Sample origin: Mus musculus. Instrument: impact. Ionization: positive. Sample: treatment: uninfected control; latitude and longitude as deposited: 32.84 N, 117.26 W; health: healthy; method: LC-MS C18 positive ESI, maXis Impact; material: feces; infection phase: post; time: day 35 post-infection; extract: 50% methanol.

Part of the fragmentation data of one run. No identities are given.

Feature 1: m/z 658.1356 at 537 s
87.0497  50, 89.0654  32,
99.0849  46, 115.0802  53,
117.0956  100, 133.0905  89,
144.0816  29, 157.1266  39,
175.1361  97, 177.1176  36,
233.1785  39, 313.1965  17,
331.2102  16, 389.2517  26,
405.2517  23, 407.2287  18,
419.2623  16, 421.2426  17,
435.2560  18, 447.2943  42,
465.2659  16, 505.3372  34,
521.3290  17, 523.3120  19,
535.3401  17, 565.3565  24,
593.3888  16, 639.3887  22,
651.4251  17, 653.4074  17,
655.4260  30

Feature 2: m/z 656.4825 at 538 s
87.0497  42, 89.0646  28,
99.0865  41, 108.0894  24,
115.0800  60, 117.0963  89,
133.0908  66, 144.0816  21,
157.1088  17, 157.1276  44,
175.1360  100, 176.1422  18,
177.1171  26, 233.1788  45,
347.2043  16, 349.1843  22,
389.2511  39, 407.2279  27,
419.2607  18, 447.2947  29,
449.2742  19, 463.2903  21,
505.3319  24, 521.3325  17,
535.3406  18, 563.3765  19,
595.3641  17, 621.4154  26,
637.4162  16, 651.4235  16,
653.4049  22, 654.7538  32

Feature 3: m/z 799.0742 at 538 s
87.0500  21, 99.0853  47,
103.0445  25, 108.0900  16,
115.0803  32, 117.0950  100,
133.0921  10, 137.1117  12,
147.0698  18, 157.1087  21,
157.1269  41, 159.1434  14,
172.0942  11, 175.1375  91,
186.1280  20, 205.1120  14,
233.1771  41, 244.1711  12,
361.1873  14, 371.2416  13,
389.2556  33, 419.2260  18,
447.2944  31, 477.2664  23,
505.3318  23, 535.3166  21,
563.3803  18, 593.3546  23,
621.4100  12, 651.3959  24,
709.4410  21, 767.4806  23,
768.4828  11, 795.0359  12,
795.5462  33, 796.5245  13

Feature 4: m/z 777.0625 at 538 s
87.0497  18, 99.0854  37,
103.0434  35, 108.0904  18,
115.0803  39, 117.0959  100,
118.1003  11, 157.1267  47,
161.0851  18, 166.1319  10,
175.1366  83, 186.1271  35,
215.1485  13, 219.1266  14,
233.1776  52, 234.1820  12,
291.2185  14, 313.2034  12,
331.2163  13, 371.2422  15,
375.2026  25, 389.2556  37,
433.2448  33, 447.2948  37,
448.3011  11, 491.2820  23,
505.3367  30, 506.3376  11,
549.3264  27, 563.3829  20,
607.3680  17, 621.4209  12,
665.4114  30, 679.4675  10,
723.4537  32, 724.4617  11

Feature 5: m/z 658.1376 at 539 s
87.0491  34, 89.0654  39,
99.0850  35, 115.0809  31,
117.0964  100, 133.0923  77,
137.1119  19, 157.1245  28,
175.1365  86, 177.1153  49,
233.1778  34, 255.1606  19,
371.2466  25, 389.2488  44,
393.2109  18, 447.2929  52,
448.2969  17, 455.7776  19,
481.2646  18, 484.2995  18,
505.3345  40, 539.3058  30,
549.3648  23, 563.3810  49,
571.3601  17, 593.3842  17,
597.3501  20, 611.3563  22,
621.4222  32, 623.4029  20,
655.3900  34, 655.4332  24,
655.9325  24

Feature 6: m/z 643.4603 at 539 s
87.0496  35, 89.0655  30,
99.0862  59, 103.0447  36,
108.0915  41, 115.0803  30,
117.0960  97, 133.0916  63,
144.0814  28, 155.1073  21,
157.1263  46, 175.1381  100,
177.1173  37, 191.1302  23,
233.1779  36, 291.2184  30,
305.1600  21, 313.2056  23,
319.1725  25, 331.2116  22,
361.2223  26, 363.2028  27,
389.2529  43, 391.2294  23,
433.2690  29, 437.2419  22,
447.2951  47, 463.2876  26,
505.3350  37, 563.3794  37,
567.3042  26, 579.3776  25,
593.3901  21, 609.3915  27,
623.4005  29, 640.4134  31

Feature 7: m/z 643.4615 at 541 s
87.0506  18, 89.0648  25,
99.0853  26, 108.0910  13,
115.0796  31, 117.0953  100,
133.0902  50, 157.1260  27,
166.0935  13, 175.1377  78,
177.1153  32, 233.1777  30,
291.2235  12, 331.2124  19,
371.2444  18, 375.2314  13,
389.2569  44, 391.2309  13,
402.2660  14, 433.2746  12,
437.2415  17, 445.2776  14,
447.2971  44, 462.2861  21,
491.3106  17, 495.2768  12,
505.3379  33, 520.3281  14,
549.3515  17, 563.3785  21,
611.3665  18, 621.4266  14,
623.4017  15, 640.4186  12

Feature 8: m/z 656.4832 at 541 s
87.0496  14, 89.0657  21,
99.0854  15, 108.0903  13,
115.0810  22, 117.0956  100,
133.0912  27, 144.0802  21,
157.1086  20, 157.1261  22,
175.1374  55, 177.1182  14,
233.1777  30, 313.2008  17,
331.2096  15, 389.2535  59,
390.2585  14, 393.2126  12,
397.2307  12, 426.2583  13,
433.2784  12, 447.2924  61,
448.2979  20, 481.2619  15,
484.2966  12, 505.3350  40,
513.3154  16, 539.3035  30,
563.3777  41, 564.3828  13,
597.3466  27, 621.4204  20,
653.4069  12, 654.0929  29,
654.4238  39, 654.7539  12

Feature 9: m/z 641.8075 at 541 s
81.0361  15, 87.0491  23,
89.0638  15, 99.0849  34,
115.0803  55, 117.0958  100,
133.0904  85, 144.0803  15,
157.1252  40, 175.1362  82,
177.1167  27, 233.1750  28,
331.2124  21, 389.2539  42,
415.2550  14, 433.2748  21,
437.2438  19, 447.2932  54,
462.2800  34, 491.3009  20,
495.2799  24, 505.3370  50,
520.3222  16, 549.3460  29,
553.3177  19, 563.3745  28,
564.3829  17, 607.4001  30,
611.3639  23, 612.3671  17,
621.4181  22, 639.4037  37,
639.6665  22, 639.7385  18

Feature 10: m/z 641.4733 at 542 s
81.0367  20, 87.0501  27,
89.0655  35, 99.0854  23,
115.0788  39, 117.0951  100,
133.0912  48, 144.0813  19,
157.1265  35, 175.1367  76,
177.1176  52, 188.1107  22,
233.1783  34, 313.2023  33,
331.2158  22, 371.2413  26,
389.2509  59, 415.2543  16,
433.2679  23, 437.2338  17,
447.2942  51, 448.2961  16,
462.2916  20, 491.3112  17,
495.2781  17, 505.3358  66,
506.3352  21, 549.3553  33,
553.3217  26, 563.3791  52,
578.3677  27, 611.3616  43,
621.4157  33, 638.7202  16,
639.4113  48, 639.7464  20

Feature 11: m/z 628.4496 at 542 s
87.0495  36, 89.0656  28,
99.0858  43, 115.0800  33,
117.0962  100, 133.0913  38,
157.1266  24, 166.0965  20,
175.1364  62, 177.1165  36,
223.0661  27, 233.1795  24,
255.1595  14, 285.0128  14,
291.2193  15, 299.0659  15,
313.1989  27, 331.2140  19,
355.0708  30, 357.0692  18,
371.2430  20, 389.2504  41,
393.2120  39, 433.2827  17,
447.2957  50, 451.2546  14,
469.2922  14, 498.3095  15,
505.3335  37, 509.2932  21,
527.3348  23, 563.3774  34,
567.3375  18, 609.3829  14,
621.4230  20, 625.3823  26

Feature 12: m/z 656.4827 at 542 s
89.0654  13, 99.0866  16,
115.0799  26, 117.0960  76,
133.0900  45, 157.1265  27,
175.1375  45, 177.1164  23,
233.1782  29, 331.2106  21,
371.2401  19, 389.2532  41,
390.2576  17, 426.2548  12,
429.2821  11, 445.2904  10,
447.2929  46, 503.3222  10,
505.3344  34, 506.3424  14,
513.3178  11, 563.3766  28,
597.3485  15, 621.4152  24,
653.3795  12, 654.0896  98,
654.4225  100, 654.7633  57

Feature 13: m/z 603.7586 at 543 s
87.0499  34, 89.0654  21,
99.0858  26, 103.0437  16,
115.0805  40, 117.0954  76,
133.0889  29, 157.1099  22,
175.1380  62, 233.1765  29,
313.2032  44, 319.1435  28,
371.2432  19, 374.2108  17,
377.1847  38, 389.2490  57,
435.2232  21, 447.2953  59,
461.2773  27, 461.7795  19,
490.2987  20, 493.2567  17,
505.3381  54, 548.3417  17,
551.3076  26, 551.3404  25,
563.3737  26, 581.3588  16,
600.7300  89, 601.0665  100,
601.3996  95, 601.7273  31

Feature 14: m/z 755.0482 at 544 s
87.0492  24, 99.0858  31,
101.1004  11, 108.0901  19,
115.0812  25, 117.0585  29,
117.0957  94, 157.1254  46,
166.1326  12, 175.1007  18,
175.1371  100, 186.1287  32,
215.1324  10, 215.1495  13,
233.1414  12, 233.1785  51,
291.2202  18, 313.2016  20,
331.2114  20, 371.2374  10,
389.2173  27, 389.2530  38,
447.2553  30, 447.2939  41,
505.3130  26, 563.3770  31,
621.3851  32, 679.4233  26,
728.5024  12, 737.4713  39,
738.4647  10, 751.5050  28,
752.1530  37, 752.4882  33,
752.8258  23, 753.1606  13

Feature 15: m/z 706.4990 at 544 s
87.0489  24, 89.0653  32,
99.0855  37, 108.0893  16,
115.0806  40, 117.0953  100,
133.0901  54, 144.0823  15,
157.1251  25, 166.0938  19,
175.1368  64, 177.1160  33,
184.0780  22, 188.1066  14,
221.1436  21, 233.1786  31,
291.2226  13, 349.1885  19,
393.2134  19, 435.2584  14,
509.2945  13, 537.3246  13,
551.3370  16, 579.3703  14,
595.3667  19, 609.3877  18,
623.3976  15, 625.3749  15,
649.1071  13, 667.4225  15,
670.4616  16, 671.4717  15,
679.4678  14, 681.4460  17,
683.4178  14, 697.4337  15

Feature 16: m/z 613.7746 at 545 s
89.0645  23, 99.0850  29,
115.0803  26, 117.0953  100,
133.0907  46, 157.1271  24,
175.1365  72, 177.1176  29,
186.1277  19, 223.0638  27,
225.0489  21, 233.1769  40,
285.0110  43, 313.2044  27,
331.2087  27, 349.1845  34,
355.0738  73, 356.0777  43,
357.0732  18, 359.0271  25,
360.2152  18, 371.1029  24,
389.2531  61, 390.2593  20,
407.2285  27, 418.2599  23,
447.2925  80, 465.2665  24,
476.2969  23, 505.3319  55,
523.3060  22, 563.3751  36,
581.3531  27, 611.3914  46

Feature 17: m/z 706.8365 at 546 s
87.0504  38, 89.0648  44,
99.0839  33, 108.0929  18,
115.0803  46, 117.0962  100,
133.0906  51, 144.0825  30,
157.1085  19, 157.1276  40,
175.1363  86, 177.1200  53,
184.0781  29, 186.1254  16,
233.1801  49, 291.2186  19,
371.2397  24, 419.2582  17,
447.2945  36, 449.2723  17,
463.2869  17, 477.2917  16,
491.3154  25, 505.3341  33,
563.3786  24, 593.3801  17,
621.4077  17, 637.4147  17,
648.7710  17, 649.1036  18,
654.4161  16, 665.4476  16,
670.9583  19, 697.4412  22,
703.4601  21, 703.7728  18

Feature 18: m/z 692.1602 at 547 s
87.0497  29, 89.0652  31,
99.0861  43, 115.0807  42,
117.0955  100, 133.0907  62,
144.0811  19, 157.1264  31,
175.1364  63, 177.1164  22,
233.1798  17, 347.2098  13,
389.2527  16, 393.2122  17,
419.2601  13, 447.2928  28,
449.2787  13, 477.2973  12,
491.3164  17, 505.3369  18,
521.3286  17, 537.3213  12,
563.3719  24, 565.3582  15,
579.3694  12, 621.4149  16,
623.4008  16, 637.4124  19,
639.3915  13, 651.4285  15,
667.4275  12, 669.4070  13,
681.4395  21, 683.4180  14,
688.7817  20, 689.1099  13

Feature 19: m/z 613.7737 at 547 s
89.0652  17, 99.0847  42,
103.0423  15, 115.0793  28,
117.0956  100, 133.0890  27,
157.1253  25, 175.1363  53,
177.1171  20, 186.1300  15,
197.1185  15, 233.1768  33,
255.1602  15, 313.1973  23,
331.2136  20, 349.1867  27,
355.0707  34, 371.2420  21,
389.2526  47, 390.2559  23,
407.2241  38, 418.2585  17,
429.2878  16, 447.2925  65,
465.2716  23, 476.2939  22,
505.3320  62, 506.3409  21,
523.3130  27, 563.3742  43,
581.3527  30, 582.3492  16,
610.4010  39, 610.7341  26,
611.3900  23, 611.8929  19

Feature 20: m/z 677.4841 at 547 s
87.0493  30, 89.0653  33,
99.0851  40, 115.0801  28,
117.0952  100, 133.0904  57,
144.0827  17, 157.1261  37,
166.0960  20, 175.1370  65,
177.1152  37, 233.1788  34,
389.2536  17, 391.2340  14,
405.2510  20, 407.2239  15,
418.2555  14, 419.2639  15,
435.2555  14, 447.2859  14,
449.2719  16, 477.3052  14,
505.3325  23, 507.3213  17,
521.3240  21, 535.3505  17,
551.3430  17, 593.3816  16,
595.3647  14, 623.3897  14,
674.1077  18

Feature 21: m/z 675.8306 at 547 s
87.0483  29, 89.0662  40,
99.0846  32, 115.0794  39,
117.0962  100, 118.0977  14,
133.0910  82, 144.0813  15,
157.1260  32, 175.1381  77,
177.1171  44, 221.1372  15,
233.1770  31, 239.1526  14,
347.2079  15, 389.2442  19,
391.2307  16, 405.2487  17,
421.2412  17, 425.2627  14,
447.2890  24, 463.2854  14,
469.2973  18, 493.3027  14,
505.3305  26, 507.3140  17,
521.3332  14, 579.3755  19,
609.3826  16, 623.4066  16,
639.3907  14, 653.4127  18,
667.4250  28, 673.7722  14,
674.1047  19

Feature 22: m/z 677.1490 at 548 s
87.0496  39, 89.0640  33,
99.0848  51, 108.0918  14,
115.0793  29, 117.0959  100,
133.0908  64, 144.0814  16,
157.1266  28, 166.0943  13,
175.1365  66, 177.1168  25,
233.1793  35, 313.2024  13,
349.1835  14, 389.2474  23,
393.2171  21, 421.2430  13,
447.2953  22, 463.2864  17,
505.3360  16, 507.3140  15,
521.3281  13, 563.3793  18,
565.3537  17, 567.3362  16,
595.3741  15, 607.4048  16,
623.3979  16, 637.4147  19,
674.1108  15, 674.4457  17

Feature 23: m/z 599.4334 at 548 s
81.0368  22, 87.0502  36,
89.0651  28, 99.0849  30,
103.0442  26, 108.0914  22,
115.0800  33, 117.0957  90,
133.0895  40, 157.1077  30,
157.1263  29, 175.1380  90,
177.1156  26, 186.1276  23,
233.1779  35, 255.1603  22,
291.2154  21, 305.1604  45,
313.1992  43, 331.2131  50,
363.2001  49, 389.2536  100,
419.2310  21, 421.2420  23,
425.2667  38, 429.2899  24,
447.2922  79, 448.2968  31,
454.2847  34, 479.2837  36,
505.3346  58, 506.3390  22,
537.3236  59, 563.3741  54,
595.3680  59, 596.3829  33

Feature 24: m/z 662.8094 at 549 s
87.0502  36, 89.0649  39,
99.0853  33, 103.0443  16,
115.0788  26, 117.0955  100,
133.0897  68, 157.1277  33,
175.1367  69, 177.1171  42,
233.1772  24, 333.1941  21,
363.2036  19, 377.2188  18,
389.2512  19, 391.2325  19,
405.2548  23, 419.2655  20,
421.2450  16, 447.2921  28,
463.2834  21, 477.3045  16,
505.3324  24, 563.3785  18,
565.3529  17, 579.3748  23,
581.3531  16, 593.3907  21,
595.3672  18, 609.3891  16,
623.3988  16, 639.3924  16,
651.4321  17, 659.4349  21,
659.6963  25, 659.9444  17

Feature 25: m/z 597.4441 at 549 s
81.0369  14, 87.0490  28,
89.0653  24, 99.0860  33,
108.0909  19, 115.0791  23,
117.0959  100, 133.0901  20,
157.1259  30, 175.1378  48,
177.1167  15, 233.1783  37,
305.1619  14, 313.2006  27,
331.2123  24, 363.2018  22,
371.2380  26, 380.2456  15,
389.2562  56, 429.2831  14,
447.2956  60, 448.3011  34,
454.2850  28, 479.2841  27,
483.3069  13, 505.3327  48,
512.8308  15, 541.3488  22,
563.3779  27, 595.3795  94,
595.7203  52, 595.8846  14

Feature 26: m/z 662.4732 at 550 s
87.0491  27, 89.0654  47,
99.0852  33, 115.0795  27,
117.0958  100, 133.0912  51,
137.1116  16, 144.0826  15,
157.1275  43, 175.1369  86,
177.1168  40, 233.1788  39,
333.1903  17, 389.2422  22,
391.2286  18, 403.2448  16,
437.2389  21, 447.2902  43,
463.2851  15, 505.3307  35,
523.3065  19, 535.3414  22,
563.3783  27, 607.3990  16,
611.3623  16, 621.4211  21,
639.3997  19, 653.4109  19,
659.4313  23, 659.6998  15,
659.7703  21, 659.9374  17

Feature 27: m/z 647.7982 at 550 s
87.0500  35, 89.0655  26,
99.0859  37, 108.0909  14,
115.0809  39, 117.0955  100,
133.0896  41, 157.1273  33,
175.1366  62, 177.1172  36,
233.1774  23, 313.2041  14,
331.2095  13, 361.2213  15,
371.2380  15, 377.2132  19,
389.2476  19, 405.2520  16,
407.2008  17, 419.2581  19,
447.2923  17, 449.2733  21,
461.2906  17, 463.2906  15,
477.3061  15, 493.3033  14,
505.3351  20, 521.3310  18,
565.3595  16, 579.3717  15,
593.3847  15, 623.4006  14,
644.7552  23, 645.0881  15

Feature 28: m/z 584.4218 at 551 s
89.0656  39, 99.0871  26,
101.1010  23, 115.0786  31,
117.0952  89, 133.0898  40,
157.1245  21, 175.1368  76,
177.1188  26, 233.1805  61,
299.1426  79, 301.1566  54,
313.2065  37, 319.1732  24,
331.2132  35, 371.2394  33,
377.2156  43, 380.2459  20,
389.2522  98, 390.2552  32,
403.2505  37, 432.2715  30,
435.2592  46, 445.2746  28,
447.2939  100, 493.3009  46,
505.3371  89, 551.3539  22,
563.3770  74, 581.0428  23,
582.3622  22

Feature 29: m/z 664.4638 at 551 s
87.0493  31, 89.0658  31,
99.0860  24, 108.0923  18,
115.0796  43, 117.0950  100,
133.0899  64, 157.1265  41,
175.1364  78, 177.1174  48,
233.1774  26, 313.1983  16,
331.2095  18, 375.2326  15,
389.2505  57, 404.2415  16,
433.2743  19, 447.2914  51,
462.2838  21, 491.3155  23,
495.2738  19, 505.3360  55,
535.3394  16, 549.3574  24,
563.3740  36, 593.3854  19,
607.4013  21, 611.3604  20,
621.4199  24, 653.4139  18

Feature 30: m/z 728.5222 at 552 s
81.0371  13, 87.0500  15,
99.0852  24, 115.0807  23,
117.0957  100, 118.0977  9,
133.0911  21, 137.1106  9,
157.1085  31, 157.1250  26,
175.1376  67, 177.1178  12,
186.1285  29, 215.1501  12,
233.1795  38, 255.1607  12,
291.2187  14, 313.2017  25,
331.2088  29, 371.2404  14,
389.2539  71, 390.2595  11,
445.2794  11, 447.2929  75,
448.2979  18, 487.3236  11,
505.3369  70, 506.3424  19,
561.3621  14, 563.3792  63,
564.3822  18, 621.4177  51,
622.4219  14, 679.4608  40,
680.4622  14, 725.4597  10

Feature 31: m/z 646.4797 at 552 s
87.0489  31, 89.0646  25,
99.0839  34, 108.0911  13,
115.0812  24, 117.0957  100,
133.0911  48, 157.1094  17,
157.1259  35, 175.1384  47,
177.1181  35, 233.1782  39,
291.2221  16, 313.2006  16,
331.2143  14, 361.2210  17,
389.2503  31, 391.2321  14,
393.2133  17, 433.2812  16,
435.2614  13, 447.2934  26,
463.2917  17, 477.3040  20,
487.3193  16, 505.3329  25,
549.3640  16, 563.3798  27,
623.3937  14, 625.3809  15,
639.3950  14, 643.1616  13,
643.4125  27, 644.4226  21,
644.7569  30

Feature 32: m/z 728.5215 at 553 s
81.0375  12, 87.0494  30,
89.0643  14, 99.0852  29,
108.0905  21, 115.0792  38,
117.0952  100, 133.0902  25,
144.0838  10, 157.1100  40,
175.1375  72, 177.1181  17,
186.1287  32, 215.1474  15,
233.1778  40, 255.1613  11,
313.2014  35, 331.2136  32,
371.2424  25, 389.2529  70,
390.2570  18, 405.2524  12,
429.2862  13, 447.2950  97,
448.3015  21, 503.3144  11,
505.3351  85, 506.3400  20,
563.3784  88, 564.3795  19,
619.4026  11, 621.4182  54,
622.4223  28, 679.4628  39,
680.4636  19, 725.4683  13

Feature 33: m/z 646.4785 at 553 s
87.0501  34, 89.0645  28,
99.0852  38, 115.0797  36,
117.0954  100, 133.0900  46,
157.1271  36, 166.0951  16,
175.1369  89, 177.1171  29,
186.1305  22, 233.1785  47,
331.2107  19, 389.2550  39,
393.2099  32, 411.2477  16,
429.2854  15, 433.2831  16,
447.2950  51, 448.2980  17,
451.2546  15, 491.3241  17,
505.3387  60, 506.3313  17,
509.2940  25, 549.3640  18,
556.3560  17, 563.3796  34,
567.3405  22, 621.4175  40,
625.3828  29, 643.4094  17,
644.0850  21, 644.4219  33,
644.7592  28

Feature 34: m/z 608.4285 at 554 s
87.0498  20, 89.0646  25,
99.0849  25, 103.0431  28,
115.0814  31, 117.0955  100,
157.1095  23, 158.0766  22,
175.1367  71, 186.1291  38,
233.1782  26, 313.2025  23,
331.2110  18, 371.2445  30,
389.2504  66, 390.2537  29,
391.1999  26, 410.2400  18,
439.2716  20, 439.7668  23,
447.2942  82, 449.2314  20,
449.2719  23, 468.2909  22,
487.3262  22, 497.8082  22,
503.3241  23, 505.3365  60,
507.2701  25, 545.3647  25,
563.3796  41, 565.3138  19,
584.3754  18, 605.4028  63,
605.7346  79, 606.0695  59

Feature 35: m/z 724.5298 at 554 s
81.0381  10, 87.0498  20,
89.0636  11, 99.0858  31,
108.0907  22, 115.0808  37,
117.0958  100, 133.0906  35,
144.0824  11, 157.1267  37,
175.1375  82, 177.1173  22,
186.1279  21, 215.1525  9,
233.1778  43, 255.1626  9,
291.2215  17, 313.2031  12,
331.2097  16, 371.2387  12,
389.2548  49, 390.2596  11,
447.2933  45, 448.2973  14,
505.3364  43, 506.3445  10,
563.3790  35, 564.3795  14,
619.4012  9, 621.4179  32,
679.4612  23, 680.4642  11,
695.4565  10, 722.1332  10,
722.4691  11, 722.8160  14

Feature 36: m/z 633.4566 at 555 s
81.0371  18, 87.0497  31,
89.0642  13, 99.0850  39,
108.0902  16, 115.0805  32,
117.0960  100, 133.0905  44,
144.0818  15, 157.1268  28,
175.1361  54, 177.1149  18,
233.1788  34, 313.2006  20,
331.2125  22, 349.1859  24,
360.2165  14, 371.2404  16,
389.2499  42, 407.2251  14,
433.2780  16, 447.2935  49,
448.2944  14, 463.2849  11,
465.2666  14, 476.2980  16,
505.3260  41, 523.3124  11,
563.3775  29, 581.3542  23,
621.4149  32, 630.0776  13,
631.9113  27

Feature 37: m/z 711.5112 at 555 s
87.0497  25, 89.0656  27,
99.0861  44, 115.0799  45,
117.0957  100, 133.0901  59,
157.1275  42, 175.1369  65,
177.1153  37, 215.1655  13,
233.1784  39, 319.1763  15,
349.1835  15, 389.2453  15,
393.2131  18, 405.2419  13,
419.2638  13, 447.2855  15,
454.2868  15, 477.2996  13,
535.3423  13, 551.3388  14,
593.3943  15, 609.3782  16,
623.3979  17, 637.4131  15,
651.4294  20, 653.4066  23,
667.4244  17, 681.4434  22,
683.4260  14, 697.4288  16,
708.1301  28, 708.4637  24,
709.4704  15

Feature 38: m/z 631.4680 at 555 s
87.0500  24, 89.0655  18,
99.0852  29, 108.0905  22,
115.0802  35, 117.0958  100,
133.0908  41, 157.1271  26,
175.1370  70, 177.1182  22,
223.0678  18, 233.1769  31,
299.0641  17, 313.2025  23,
331.2116  25, 349.1860  28,
355.0723  30, 371.2378  16,
389.2545  50, 407.2256  21,
418.2574  18, 447.2911  78,
465.2693  17, 491.3179  18,
505.3351  51, 506.3289  21,
523.3128  24, 563.3723  43,
581.3514  27, 621.4160  46,
628.3872  18, 629.4145  34,
629.7457  34

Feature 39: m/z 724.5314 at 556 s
59.0562  11, 87.0501  30,
89.0651  27, 99.0860  39,
108.0910  25, 115.0801  55,
117.0954  100, 133.0900  39,
144.0824  17, 157.1262  55,
175.1361  94, 177.1172  28,
186.1261  13, 215.1492  13,
221.1405  14, 233.1771  44,
313.2020  12, 331.2125  16,
389.2505  48, 447.2928  50,
448.2970  14, 503.3200  11,
505.3348  29, 563.3790  46,
564.3894  11, 619.4078  11,
621.4201  33, 622.4273  12,
667.4194  10, 673.4356  12,
679.4582  25, 681.4413  14,
695.4581  12, 722.1298  18,
722.4735  17, 722.8044  18

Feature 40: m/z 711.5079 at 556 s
87.0498  38, 89.0650  33,
99.0854  40, 108.0915  14,
115.0795  39, 117.0956  100,
133.0907  72, 144.0812  21,
157.1268  27, 175.1366  76,
176.1399  14, 177.1161  39,
188.1083  15, 233.1767  38,
361.2247  16, 389.2487  19,
393.2126  17, 405.2487  15,
418.2597  16, 419.2618  22,
447.2869  16, 449.2684  20,
463.2932  16, 551.3406  17,
595.3666  19, 609.3844  14,
623.3963  14, 639.3920  18,
651.4202  16, 681.4437  17,
695.4572  21, 697.4379  15,
707.8015  25, 708.1287  26,
708.4694  17, 709.4745  16
